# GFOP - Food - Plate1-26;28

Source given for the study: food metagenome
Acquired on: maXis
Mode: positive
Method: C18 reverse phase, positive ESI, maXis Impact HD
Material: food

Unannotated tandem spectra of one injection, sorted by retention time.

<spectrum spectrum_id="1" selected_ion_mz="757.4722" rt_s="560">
<moz>277.1812 613.4510 184.0746 614.4542 137.0606 249.1866 278.1835 231.1755 337.2764 351.2196 631.4628 615.4547 295.1900 203.1803 632.4626 573.4882 250.1874 279.1873</moz>
<relInt>1000 940 400 398 299 236 198 123 122 108 95 85 67 63 43 43 42 41</relInt>
</spectrum>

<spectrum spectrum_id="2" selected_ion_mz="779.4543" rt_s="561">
<moz>779.4509 653.4440 654.4468 184.0734 595.4785 655.4503 335.1868 317.1769 671.4543 148.9976 373.1969 596.4803 351.2202 277.1817 161.1329 499.2073 777.4615 318.1767</moz>
<relInt>1000 997 452 176 120 84 77 73 68 53 47 46 45 44 30 30 27 24</relInt>
</spectrum>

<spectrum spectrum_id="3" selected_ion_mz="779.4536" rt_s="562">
<moz>779.4551 653.4459 654.4440 184.0741 595.4739 655.4505 335.1818 671.4557 596.4781 651.4325 148.9972 185.0768 654.3891 373.1958 121.1014 650.4644 499.2241 277.1781</moz>
<relInt>1000 947 432 409 164 87 80 75 68 62 58 46 43 39 39 39 35 34</relInt>
</spectrum>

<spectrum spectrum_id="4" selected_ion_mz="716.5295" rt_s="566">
<moz>575.5082 576.5124 595.4733 577.5176 538.4897 337.2732 313.2776 306.2797 335.2616 239.2365 261.2236 109.1021 95.0867 619.4752 539.4919 597.4941 556.4930 263.2384</moz>
<relInt>1000 476 144 73 72 54 48 41 40 38 33 32 29 26 24 24 23 22</relInt>
</spectrum>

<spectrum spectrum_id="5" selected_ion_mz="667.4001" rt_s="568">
<moz>541.3906 667.4002 148.9978 542.3946 519.4052 543.3975 559.4050 387.1573 520.4099 665.5023 467.2544 560.4084 167.0096 521.4183 137.1340 95.0856 123.1187 622.0285</moz>
<relInt>1000 828 371 362 129 98 95 93 85 80 61 40 36 31 30 29 27 25</relInt>
</spectrum>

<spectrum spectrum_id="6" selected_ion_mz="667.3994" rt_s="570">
<moz>541.3911 667.4008 542.3962 148.9982 519.4097 387.1558 559.4005 543.4003 467.2563 597.4138 665.5001 544.4108 560.3877 665.3983 149.9981 521.4170 95.0836</moz>
<relInt>1000 903 416 354 113 80 79 70 42 33 31 26 25 24 24 22 22</relInt>
</spectrum>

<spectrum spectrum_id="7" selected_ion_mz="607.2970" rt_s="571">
<moz>607.2968 547.2725 548.2829 481.3947 605.2548</moz>
<relInt>1000 235 77 46 43</relInt>
</spectrum>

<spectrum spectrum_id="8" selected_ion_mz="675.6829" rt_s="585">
<moz>338.3449 339.3480 321.3181 303.3075 322.3217 149.1337 135.1178 97.1024 128.1080 114.0921 111.1177 142.1239 304.3100 170.1554 156.1398 240.2344 198.1869 254.2502</moz>
<relInt>1000 243 231 123 57 39 36 35 33 32 32 31 28 28 28 27 27 27</relInt>
</spectrum>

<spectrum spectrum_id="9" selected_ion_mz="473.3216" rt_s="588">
<moz>361.1959 305.1323 362.1987 249.0689 417.2583 306.1363 418.2614 473.3206 363.1989 250.0718</moz>
<relInt>1000 472 233 216 185 119 55 30 30 25</relInt>
</spectrum>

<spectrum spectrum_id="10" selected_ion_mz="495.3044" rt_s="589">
<moz>495.3030 493.2330</moz>
<relInt>1000 17</relInt>
</spectrum>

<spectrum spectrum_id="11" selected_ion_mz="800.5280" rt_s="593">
<moz>800.5278 617.4598 146.9826 741.4529 618.4626 595.4781 742.4568 596.4825 743.4609 500.3172 86.0986 463.2272 619.4658 164.9929 184.0742 597.4833 261.2236 522.3002</moz>
<relInt>1000 936 893 674 381 322 318 139 81 75 71 71 67 60 58 34 31 26</relInt>
</spectrum>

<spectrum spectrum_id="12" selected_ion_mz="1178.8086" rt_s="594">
<moz>184.0745 800.5277 778.5459 801.5325 741.4560 779.5482 617.4618 802.5300 146.9824 742.4622 780.5471 618.4608 185.0785 595.4772 86.0988 743.4609 500.3167 803.5439</moz>
<relInt>1000 590 500 309 196 185 124 85 83 75 58 55 47 27 26 23 19 19</relInt>
</spectrum>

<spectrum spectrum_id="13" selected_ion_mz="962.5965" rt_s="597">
<moz>962.5962 681.3535 683.3628 684.3708 682.3516 335.2586 337.2772 799.5436</moz>
<relInt>1000 61 46 24 20 13 11 11</relInt>
</spectrum>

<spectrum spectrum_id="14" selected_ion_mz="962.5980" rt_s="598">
<moz>962.5965 681.3527 683.3679 682.3575 684.3691 960.5896 337.2729 959.5796 799.5303 336.2646 800.5189</moz>
<relInt>1000 66 64 27 19 16 13 13 12 11 10</relInt>
</spectrum>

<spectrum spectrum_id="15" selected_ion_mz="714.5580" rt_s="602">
<moz>571.4767 262.2558 572.4779 516.4852 575.5114 711.4348 263.2577 534.4946 593.4181 573.4838 280.2680 712.4346 576.5201 135.1160 585.4131 517.4825 304.2597 535.4977</moz>
<relInt>1000 557 407 156 146 130 129 123 89 85 77 76 65 64 63 62 56 56</relInt>
</spectrum>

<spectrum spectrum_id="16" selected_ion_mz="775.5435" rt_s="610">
<moz>184.0741 335.2596 336.2631 261.2225 185.0775 613.4868 595.4758 337.2747 614.4810 124.9997 149.1321 121.1018 277.1808 135.1177 259.2073 147.1185 369.2459 333.2421</moz>
<relInt>1000 187 44 43 42 35 19 19 15 14 14 13 12 11 11 11 11 10</relInt>
</spectrum>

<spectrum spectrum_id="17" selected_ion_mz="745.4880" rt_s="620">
<moz>148.9976 745.4805 619.4739 620.4752 597.4922 605.5208 598.4962 308.2975 184.0699 467.2533 465.2388 606.5259 167.0093 621.4751 87.0446 617.4615 637.4873 599.5020</moz>
<relInt>1000 954 835 433 333 209 199 121 107 101 100 96 93 77 75 63 56 50</relInt>
</spectrum>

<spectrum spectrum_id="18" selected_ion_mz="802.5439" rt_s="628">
<moz>802.5442 619.4763 146.9828 743.4706 620.4807 744.4733 597.4966 598.4971 799.5390 745.4775 621.4813 86.0980 800.5444 164.9936 184.0746 465.2406 463.2270 599.5045</moz>
<relInt>1000 759 694 646 325 309 275 104 83 66 66 60 56 48 47 36 30 28</relInt>
</spectrum>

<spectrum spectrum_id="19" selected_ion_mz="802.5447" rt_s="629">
<moz>799.5421 802.5436 146.9831 619.4763 800.5450 743.4698 620.4802 597.4957 744.4747 598.4973 519.2996 184.0745 521.3148 621.4813 745.4828 164.9923 86.0981 522.3140</moz>
<relInt>1000 859 734 690 649 545 309 271 248 104 101 100 99 71 68 50 50 33</relInt>
</spectrum>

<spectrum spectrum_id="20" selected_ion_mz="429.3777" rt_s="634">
<moz>165.0918 429.3778 191.1092 163.1133 205.1219 177.0921 219.1382 149.0977 233.1564 166.0942 137.0958 139.0756 175.1139 192.1120 184.0754 187.1160 204.1135 163.0785</moz>
<relInt>1000 211 209 200 188 175 114 107 94 93 72 50 49 45 45 45 43 41</relInt>
</spectrum>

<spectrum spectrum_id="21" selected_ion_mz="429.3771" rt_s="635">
<moz>165.0925 205.1236 163.1138 137.0950 219.1396 166.0982 191.1069 429.3795 149.0963 177.0907 175.1125 176.0828 233.1575 189.1323 107.0865 139.0748 177.1337</moz>
<relInt>1000 271 186 183 164 157 150 135 128 124 108 98 87 80 68 54 50</relInt>
</spectrum>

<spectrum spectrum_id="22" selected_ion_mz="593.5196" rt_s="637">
<moz>313.2764 337.2769 575.5084 314.2807 338.2811 263.2389 576.5113 95.0868 109.1028 239.2386 123.1172 245.2293 257.2493 315.2820 149.1324 137.1315 147.1177 133.1019</moz>
<relInt>1000 668 232 184 178 122 95 72 66 54 48 47 45 38 33 32 32 31</relInt>
</spectrum>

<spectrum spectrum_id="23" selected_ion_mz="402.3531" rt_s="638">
<moz>137.0605 177.0923 402.3520 138.0677 136.0525 150.0686 178.0976 163.0738 191.1096 151.0752 108.0579 139.0755 121.0670 192.1163 164.0833 107.0507 359.2940 109.0645</moz>
<relInt>1000 587 456 427 297 140 103 68 57 49 42 40 36 35 30 27 22 21</relInt>
</spectrum>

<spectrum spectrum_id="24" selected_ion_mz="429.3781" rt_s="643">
<moz>165.0924 429.3763 177.0936 205.1238 191.1087 163.1142 167.0711 149.0959 166.0962 219.1393 175.1134 137.0969 233.1559 201.1284 151.0754 203.1091 189.1297 401.3444</moz>
<relInt>1000 221 198 183 170 167 127 122 122 116 60 51 50 45 44 36 36 35</relInt>
</spectrum>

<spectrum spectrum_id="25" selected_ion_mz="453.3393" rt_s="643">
<moz>187.0385 453.3382 188.0422 205.0471</moz>
<relInt>1000 191 116 51</relInt>
</spectrum>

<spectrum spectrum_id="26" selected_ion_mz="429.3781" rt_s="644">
<moz>165.0927 429.3770 163.1133 191.1078 177.0936 205.1241 149.0991 166.0958 167.0721 175.1141 219.1395 137.0966 233.1562 201.1296 135.0820 151.0760 289.2220 179.1106</moz>
<relInt>1000 214 170 167 155 147 118 108 81 76 71 62 47 47 40 40 37 36</relInt>
</spectrum>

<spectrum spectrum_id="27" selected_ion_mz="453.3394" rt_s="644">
<moz>187.0375 453.3391 205.0500 188.0436</moz>
<relInt>1000 134 90 74</relInt>
</spectrum>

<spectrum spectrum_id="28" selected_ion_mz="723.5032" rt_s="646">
<moz>597.4946 598.4977 599.5010 335.2646 261.2253 183.0432 337.2763 184.0738 121.1021 149.1346 595.4749 263.2375 109.1031 133.1011 95.0893 107.0874 137.1326 135.1175</moz>
<relInt>1000 438 109 92 84 79 77 75 60 59 46 42 40 39 34 30 29 27</relInt>
</spectrum>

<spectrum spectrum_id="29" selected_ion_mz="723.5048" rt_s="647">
<moz>597.4951 598.4984 599.5000 337.2776 261.2256 263.2377 183.0441 184.0758 149.0009 335.2601 121.1004 133.1026 317.2469 95.0880 175.1492 109.1021 135.1184 595.4820</moz>
<relInt>1000 441 104 100 75 72 67 67 52 51 47 45 39 38 38 37 36 30</relInt>
</spectrum>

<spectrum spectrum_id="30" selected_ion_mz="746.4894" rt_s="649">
<moz>148.9987 619.4777 746.4894 602.5198 597.4958 620.4801 601.5150 598.4937 600.5132 465.2434 621.4861 467.2578 603.5220 167.0088 263.2406 277.1828 264.2449 599.5050</moz>
<relInt>1000 891 439 392 338 307 288 138 114 90 87 80 72 63 56 53 52 49</relInt>
</spectrum>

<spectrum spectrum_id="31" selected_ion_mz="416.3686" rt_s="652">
<moz>151.0761 416.3680 150.0687 191.1082 152.0816 177.0922 205.1245 123.0806 192.1105 164.0840 122.0730 135.0814 138.0686 163.0765 153.0854 107.0505 149.0964 137.0629</moz>
<relInt>1000 290 192 191 137 65 35 32 29 27 26 16 15 15 12 11 10 10</relInt>
</spectrum>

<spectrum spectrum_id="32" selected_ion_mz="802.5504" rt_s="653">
<moz>802.5494 146.9829 619.4755 743.4692 597.4932 620.4810 744.4742 799.4939 800.4897 598.4944 674.5408 745.4803 184.0744 86.0971 800.5604 681.4721 521.3155 675.5464</moz>
<relInt>1000 669 516 457 351 254 230 154 131 129 117 94 71 70 62 58 58 53</relInt>
</spectrum>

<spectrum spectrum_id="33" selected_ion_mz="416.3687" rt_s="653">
<moz>151.0763 416.3687 150.0686 191.1082 152.0813 177.0921 123.0817 205.1233 192.1121 164.0843 135.0818 122.0732 163.0764 153.0836 137.0607 165.0910</moz>
<relInt>1000 211 184 173 154 75 29 26 25 24 20 17 14 13 12 11</relInt>
</spectrum>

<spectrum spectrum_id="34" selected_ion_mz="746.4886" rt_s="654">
<moz>148.9983 619.4749 746.4855 620.4805 597.4922 602.5190 277.1826 167.0081 598.4977 601.5138 589.4515 621.4811 465.2414 263.2395 600.5089 467.2570 599.5043 590.4553</moz>
<relInt>1000 727 396 296 276 135 118 99 99 99 99 96 91 61 57 56 52 49</relInt>
</spectrum>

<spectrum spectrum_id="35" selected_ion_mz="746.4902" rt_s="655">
<moz>148.9988 619.4744 746.4861 597.4944 620.4800 277.1829 589.4525 621.4832 602.5197 601.5177 465.2417 467.2584 598.4959 167.0088 637.4849 600.5118 599.5063 278.1856</moz>
<relInt>1000 833 397 296 270 145 130 122 112 102 86 85 81 76 62 54 46 43</relInt>
</spectrum>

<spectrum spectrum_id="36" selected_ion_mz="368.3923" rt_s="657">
<moz>368.3921 88.0765</moz>
<relInt>1000 46</relInt>
</spectrum>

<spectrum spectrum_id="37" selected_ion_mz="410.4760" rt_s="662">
<moz>410.4753 408.4256 156.1395 157.1403 139.1372 242.2510 186.2271 242.2847 324.3295</moz>
<relInt>1000 272 72 16 14 14 10 10 10</relInt>
</spectrum>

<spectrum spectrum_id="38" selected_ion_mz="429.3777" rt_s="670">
<moz>165.0926 164.0845 205.1242 177.0927 191.1081 163.1135 166.0961 429.3773 149.0975 219.1401 137.0970 175.1134 233.1557 136.0898 135.0824 201.1298 206.1272 139.0762</moz>
<relInt>1000 168 138 120 113 106 103 98 94 67 55 35 31 28 28 23 21 20</relInt>
</spectrum>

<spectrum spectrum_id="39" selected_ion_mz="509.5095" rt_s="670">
<moz>282.2823 254.2503 299.3083 283.2826 255.2538 253.2652 271.2761 281.2957 506.5319 509.5141 226.2178 310.3162 272.2786 507.3372 507.5375 300.3148 256.2544</moz>
<relInt>1000 934 216 215 212 195 169 156 130 109 96 94 70 69 59 56 36</relInt>
</spectrum>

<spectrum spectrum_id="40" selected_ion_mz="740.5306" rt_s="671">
<moz>599.5099 600.5134 611.4346 737.4467 601.5167 612.4363 148.9977 613.4869 263.2384 597.4926 337.2774 738.4489 619.4753 306.2834 614.4936 109.1021 121.1033 95.0865</moz>
<relInt>1000 412 203 125 100 95 86 85 82 73 73 61 60 55 38 35 34 34</relInt>
</spectrum>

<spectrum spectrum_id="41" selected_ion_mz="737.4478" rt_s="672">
<moz>599.5107 600.5129 611.4345 737.4446 612.4401 263.2399 613.4935 597.4944 277.2216 337.2765 595.4716 614.4891 306.2832 164.0085 601.5219 95.0871 123.1179 148.9988</moz>
<relInt>1000 285 251 246 101 94 83 82 73 69 62 47 46 39 38 37 37 37</relInt>
</spectrum>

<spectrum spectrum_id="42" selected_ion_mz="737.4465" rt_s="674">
<moz>599.5103 600.5121 611.4338 737.4462 597.4932 263.2407 337.2756 613.4887 612.4358 148.9999 277.2227 595.4719 306.2832 164.0082 735.4585 133.1036 245.2315 573.4920</moz>
<relInt>1000 238 216 138 113 106 100 100 94 58 55 50 46 43 42 41 40 35</relInt>
</spectrum>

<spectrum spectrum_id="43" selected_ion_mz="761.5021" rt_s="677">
<moz>589.4525 277.1823 590.4575 635.4836 278.1846 249.1876 137.0603 636.4892 591.4553 295.1920 231.1756 164.0107 577.5228 575.5082 351.2200 621.4883 203.1818 183.0439</moz>
<relInt>1000 722 403 278 195 181 173 137 104 78 71 61 57 53 50 48 44 41</relInt>
</spectrum>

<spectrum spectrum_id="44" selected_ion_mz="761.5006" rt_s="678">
<moz>589.4521 277.1822 590.4540 635.4886 278.1840 137.0603 249.1876 636.4926 295.1941 591.4505 577.5232 231.1750 351.2210 637.4929 575.5091 164.0089 313.2769 621.4900</moz>
<relInt>1000 973 438 265 206 177 159 125 102 82 74 73 73 55 52 51 50 44</relInt>
</spectrum>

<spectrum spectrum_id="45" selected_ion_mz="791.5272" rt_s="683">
<moz>665.5237 331.2654 666.5252 387.2911 335.2601 332.2723 184.0744 388.2982 385.2783 405.3079 329.2512 201.0513 791.5280 337.2741 175.1485 667.5264 183.0431 597.4952</moz>
<relInt>1000 796 540 467 260 228 203 185 178 167 164 139 121 116 108 104 100 95</relInt>
</spectrum>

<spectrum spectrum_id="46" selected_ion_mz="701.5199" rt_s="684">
<moz>575.5092 577.5212 576.5115 572.4825 578.5223 183.0442 313.2749 239.2383 573.4825 263.2349 123.1193 155.0106 339.2905 571.4799 314.2807 698.4573 384.3312 559.4694</moz>
<relInt>1000 943 455 270 184 171 142 141 109 77 63 60 60 59 58 57 56 54</relInt>
</spectrum>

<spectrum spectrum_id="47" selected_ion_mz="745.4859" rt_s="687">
<moz>148.9987 745.4843 619.4739 620.4824 597.4921 601.5140 559.4735 598.4975 465.2364 467.2614 743.4683 577.5257 599.5074 135.1168 560.4843 600.5029 623.5121 618.4683</moz>
<relInt>1000 963 633 372 293 156 154 149 100 95 78 67 64 63 62 61 57 56</relInt>
</spectrum>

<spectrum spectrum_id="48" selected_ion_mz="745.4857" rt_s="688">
<moz>148.9982 745.4877 619.4776 620.4832 601.5208 597.4909 598.4980 559.4791 465.2454 621.4775 600.5166 167.0084 617.4613 623.5107 560.4761 599.5135 743.4730 121.1031</moz>
<relInt>1000 849 794 341 297 263 194 143 98 88 83 80 79 75 67 66 64 61</relInt>
</spectrum>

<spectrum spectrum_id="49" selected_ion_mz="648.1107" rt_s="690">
<moz>648.1117 124.0891 438.2961 621.4295 351.2402 186.1240 641.4366</moz>
<relInt>1000 52 40 36 32 29 29</relInt>
</spectrum>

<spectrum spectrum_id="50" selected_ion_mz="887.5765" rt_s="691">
<moz>591.2668 609.2758 887.5747 592.2690 610.2797 608.2681 869.5687 870.5699 549.2543 593.2724 531.2487 559.2399 611.2830 532.2458 548.2451 871.5721 560.2375 594.2747</moz>
<relInt>1000 544 441 419 229 161 140 95 76 75 69 57 54 36 34 32 28 24</relInt>
</spectrum>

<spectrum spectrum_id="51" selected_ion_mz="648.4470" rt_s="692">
<moz>648.4461 447.2972</moz>
<relInt>1000 34</relInt>
</spectrum>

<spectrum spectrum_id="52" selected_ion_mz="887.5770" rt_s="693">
<moz>591.2665 609.2761 592.2691 887.5781 610.2795 869.5667 608.2693 870.5696 531.2458 549.2520 559.2391 593.2706 548.2485 611.2840 550.2610 871.5759 560.2382 532.2506</moz>
<relInt>1000 538 457 407 207 177 170 109 80 77 77 76 38 36 36 31 30 29</relInt>
</spectrum>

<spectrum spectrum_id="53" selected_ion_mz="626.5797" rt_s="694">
<moz>623.0374 624.0416 623.3825 541.0129 624.3929 559.0246 560.0193 478.9927 262.2577 542.0198 416.9770 608.5642 280.2661 394.9763 540.0151 625.0427 477.9921 622.0351</moz>
<relInt>1000 470 160 128 82 51 49 37 36 36 34 33 32 32 31 30 28 28</relInt>
</spectrum>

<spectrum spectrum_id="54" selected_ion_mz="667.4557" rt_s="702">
<moz>667.4551 438.2920 409.2699 651.4348</moz>
<relInt>1000 59 40 39</relInt>
</spectrum>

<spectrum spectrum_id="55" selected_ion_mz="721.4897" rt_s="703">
<moz>595.4781 596.4803 597.4888 335.2611 261.2224 121.1019 135.1180 183.0436 598.4963 148.9990 317.2496 336.2637 599.5002 133.1006 95.0868 109.1018 147.1188 107.0868</moz>
<relInt>1000 487 237 188 143 86 81 81 78 73 62 53 44 42 39 37 37 37</relInt>
</spectrum>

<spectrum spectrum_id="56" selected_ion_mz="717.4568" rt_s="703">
<moz>595.4783 596.4836 335.2604 261.2241 573.4935 148.9971 717.4557 591.4440 574.4980 135.1180 121.1022 619.4763 317.2477 149.1330 183.0411 597.4978 592.4456 107.0873</moz>
<relInt>1000 240 169 157 104 100 100 89 75 72 62 61 51 50 49 44 41 40</relInt>
</spectrum>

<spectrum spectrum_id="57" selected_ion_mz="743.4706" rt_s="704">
<moz>148.9988 743.4702 617.4600 618.4651 595.4793 465.2430 596.4809 619.4684 167.0093 597.4913 466.2460 121.1022 635.4723 261.2242 599.5062 95.0874 483.2505 135.1184</moz>
<relInt>1000 718 664 322 283 154 117 88 76 44 43 42 40 32 31 28 28 28</relInt>
</spectrum>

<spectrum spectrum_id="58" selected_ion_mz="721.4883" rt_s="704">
<moz>595.4790 596.4809 335.2604 597.4879 261.2242 121.1021 183.0429 135.1181 149.1336 317.2499 93.0717 336.2667 107.0871 95.0868 147.1175 109.1019 598.4960 148.9989</moz>
<relInt>1000 411 160 152 125 80 72 71 53 53 37 36 35 34 34 32 31 30</relInt>
</spectrum>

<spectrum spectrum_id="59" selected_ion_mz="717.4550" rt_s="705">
<moz>595.4784 596.4821 335.2604 261.2222 121.1024 135.1169 573.4943 317.2530 717.4550 183.0426 133.1018 107.0867 149.1336 95.0871 591.4406 243.2113 163.1503 145.1047</moz>
<relInt>1000 248 165 139 87 59 58 57 50 49 40 39 36 35 35 33 32 31</relInt>
</spectrum>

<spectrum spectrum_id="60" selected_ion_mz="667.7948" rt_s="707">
<moz>667.7960 496.2776 409.2722 553.3380 389.2531 351.2245</moz>
<relInt>1000 82 48 32 31 30</relInt>
</spectrum>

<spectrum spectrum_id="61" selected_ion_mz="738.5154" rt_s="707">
<moz>617.4600 148.9982 595.4778 596.4821 465.2414 599.5076 618.4616 167.0081 261.2242 597.4875 135.1178 121.1012 600.5131 335.2580 95.0858 483.2531 635.4712 736.4744</moz>
<relInt>1000 861 763 239 162 103 98 83 55 55 47 44 43 40 37 29 29 27</relInt>
</spectrum>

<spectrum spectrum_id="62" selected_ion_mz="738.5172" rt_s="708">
<moz>617.4604 148.9990 595.4788 596.4796 465.2432 599.5102 167.0102 618.4653 597.4882 483.2558 635.4719 135.1181 261.2233 121.1032 335.2647 183.0439 600.5121 607.3919</moz>
<relInt>1000 863 823 200 165 151 101 74 66 63 60 55 52 50 46 37 36 34</relInt>
</spectrum>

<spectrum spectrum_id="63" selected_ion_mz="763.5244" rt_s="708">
<moz>101.0722 595.4801 596.4879 487.2263 335.2629 102.0746 465.2455 323.1981 170.9820 98.0728 663.4551 597.4832 261.2215 277.1782 575.5088 59.0642 97.0771 149.1358</moz>
<relInt>1000 252 53 50 46 43 38 36 27 23 22 22 20 19 17 16 16 15</relInt>
</spectrum>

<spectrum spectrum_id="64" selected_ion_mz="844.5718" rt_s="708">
<moz>124.0873 595.4790 596.4802 125.0856 597.4854 123.0928 599.5052 179.1204 261.2239 335.2605 181.1097 180.1150 149.1332 183.0441 615.5007 613.4853 107.0859 180.0971</moz>
<relInt>1000 859 335 199 120 81 62 54 46 46 41 40 39 37 35 33 30 30</relInt>
</spectrum>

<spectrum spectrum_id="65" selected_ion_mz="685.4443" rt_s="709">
<moz>685.4446</moz>
<relInt>1000</relInt>
</spectrum>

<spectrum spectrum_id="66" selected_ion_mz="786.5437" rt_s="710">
<moz>124.0882 125.0832 663.4620 607.3988 551.3339 123.0925 495.2722 664.4669 608.4034 552.3391 599.5097 496.2749 126.0850 665.4659 600.5141 657.4052 127.0880 126.0673</moz>
<relInt>1000 488 293 290 227 172 140 130 114 71 40 36 36 30 24 22 22 20</relInt>
</spectrum>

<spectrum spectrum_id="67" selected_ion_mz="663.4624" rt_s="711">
<moz>495.2719 551.3356 607.3987 496.2757 439.2094 552.3386 663.4626 608.4022 440.2129 383.1473 497.2776 553.3439 609.4069 363.1755 384.1486</moz>
<relInt>1000 700 409 329 303 253 175 161 81 57 50 45 39 20 14</relInt>
</spectrum>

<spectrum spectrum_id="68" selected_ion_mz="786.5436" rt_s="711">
<moz>124.0883 125.0835 607.3978 663.4614 123.0925 551.3344 495.2716 599.5103 664.4619 608.4031 552.3402 126.0838 496.2775 600.5121 184.0754 657.4038 127.0882 597.5023</moz>
<relInt>1000 575 223 180 173 169 96 70 66 64 61 42 33 32 32 29 24 23</relInt>
</spectrum>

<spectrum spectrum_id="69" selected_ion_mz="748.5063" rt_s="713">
<moz>148.9992 621.4924 745.4753 619.4687 748.5075 599.5117 622.4958 467.2593 746.4860 600.5145 597.4853 618.4642 167.0101 663.4598 551.3342 620.4703 607.3976 150.0018</moz>
<relInt>1000 536 330 309 304 208 201 131 91 91 83 83 75 61 58 55 53 53</relInt>
</spectrum>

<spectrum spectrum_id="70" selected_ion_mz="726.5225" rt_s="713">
<moz>599.5115 685.4445 600.5136 597.4869 686.4479 337.2758 263.2378 183.0437 598.4947 596.4800 608.4016 601.5202 551.3345 148.9989 495.2696 496.2729 552.3359 607.3990</moz>
<relInt>1000 366 357 335 165 141 120 118 110 107 85 78 78 78 77 69 67 60</relInt>
</spectrum>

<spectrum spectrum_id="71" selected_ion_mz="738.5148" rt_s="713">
<moz>617.4616 148.9989 595.4793 596.4841 465.2426 599.5128 618.4658 635.4724 167.0091 135.1190 600.5128 261.2244 597.4902 483.2543 109.1032 735.4601 183.0416 736.4660</moz>
<relInt>1000 968 761 191 166 149 77 67 61 49 47 46 45 43 37 36 34 29</relInt>
</spectrum>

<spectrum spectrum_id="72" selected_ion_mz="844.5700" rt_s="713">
<moz>124.0880 595.4794 125.0836 596.4834 123.0933 599.5128 597.4888 335.2646 844.5652 183.0451 465.2448 180.1156 109.1020 261.2265 336.2661 317.2462 614.4993 135.1214</moz>
<relInt>1000 672 366 280 136 107 84 79 52 41 32 30 29 26 23 21 21 20</relInt>
</spectrum>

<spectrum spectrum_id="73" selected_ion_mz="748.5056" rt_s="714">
<moz>148.9984 621.4914 745.4783 748.5066 619.4698 599.5102 622.4958 467.2573 597.4885 618.4648 746.4837 167.0088 620.4732 600.5147 744.4731 623.4988 150.0017 468.2619</moz>
<relInt>1000 659 370 287 265 253 203 146 99 95 91 82 64 63 49 49 46 40</relInt>
</spectrum>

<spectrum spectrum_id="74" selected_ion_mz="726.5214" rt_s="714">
<moz>599.5099 597.4871 600.5145 337.2768 263.2396 601.5176 685.4448 183.0431 109.1030 598.4941 148.9987 95.0864 596.4807 336.2651 121.1033 686.4446 123.1188 135.1175</moz>
<relInt>1000 361 360 178 114 102 93 76 72 70 67 66 51 47 39 39 39 38</relInt>
</spectrum>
